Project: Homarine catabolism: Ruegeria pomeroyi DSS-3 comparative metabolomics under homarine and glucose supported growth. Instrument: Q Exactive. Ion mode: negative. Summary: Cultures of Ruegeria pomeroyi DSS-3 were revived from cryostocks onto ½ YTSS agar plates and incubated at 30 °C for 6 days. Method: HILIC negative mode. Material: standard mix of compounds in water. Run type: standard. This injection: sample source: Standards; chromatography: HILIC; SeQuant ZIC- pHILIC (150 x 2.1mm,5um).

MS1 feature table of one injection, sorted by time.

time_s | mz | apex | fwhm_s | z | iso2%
1040 | 132.9832 | 3.6e5 | 74 | - | -
1040 | 115.0056 | 4.6e4 | 25 | - | -
1040 | 144.9744 | 4.4e4 | 94 | - | -
1040 | 227.2014 | 4.3e4 | 39 | - | -
1040 | 126.0297 | 5.1e4 | 22 | - | -
1040 | 61.0058 | 4.7e4 | 6 | - | -
1041 | 228.0696 | 4.0e4 | 47 | - | -
1042 | 61.0168 | 9.3e4 | 9 | - | -
1042 | 84.0271 | 4.7e4 | 33 | - | -
1044 | 134.0461 | 4.8e4 | 32 | - | -
1045 | 94.9630 | 4.1e4 | 19 | - | -
1046 | 71.0125 | 4.6e4 | 7 | - | -
1046 | 99.0075 | 4.6e4 | 92 | - | -
1046 | 173.9566 | 3.5e4 | 38 | - | -
1047 | 160.0619 | 7.2e4 | 6 | - | -
1047 | 176.0820 | 5.1e4 | 39 | - | -
1047 | 177.0410 | 4.3e4 | 8 | - | -
1047 | 167.0565 | 4.3e4 | 28 | - | -
1047 | 141.0658 | 4.2e4 | 7 | - | -
1047 | 115.0137 | 4.1e4 | 21 | - | -
1048 | 226.8183 | 4.5e4 | 31 | - | -
1048 | 125.0709 | 3.6e4 | 12 | - | -
1049 | 213.0888 | 6.0e4 | 8 | - | -
1049 | 243.0998 | 5.0e4 | 8 | - | -
1049 | 199.0619 | 4.8e4 | 14 | - | -
1049 | 158.0350 | 4.7e4 | 14 | - | -
1049 | 232.0837 | 4.7e4 | 11 | - | -
1049 | 146.0543 | 4.4e4 | 15 | - | -
1049 | 139.9744 | 4.0e4 | 13 | - | -
1050 | 98.9478 | 1.0e5 | 89 | - | -
1050 | 147.0302 | 3.6e4 | 17 | - | -
1051 | 75.0075 | 3.7e5 | 30 | - | -
1051 | 165.0185 | 3.9e4 | 31 | - | -
1051 | 157.0860 | 3.6e4 | 21 | - | -
1052 | 174.0777 | 5.1e4 | 10 | - | -
1052 | 196.0622 | 4.6e4 | 40 | - | -
1052 | 159.0302 | 3.9e4 | 7 | - | -
1052 | 134.0460 | 3.7e4 | 16 | - | -
1052 | 255.0999 | 3.7e4 | 14 | - | -
1052 | 61.0359 | 8.6e4 | 26 | - | -
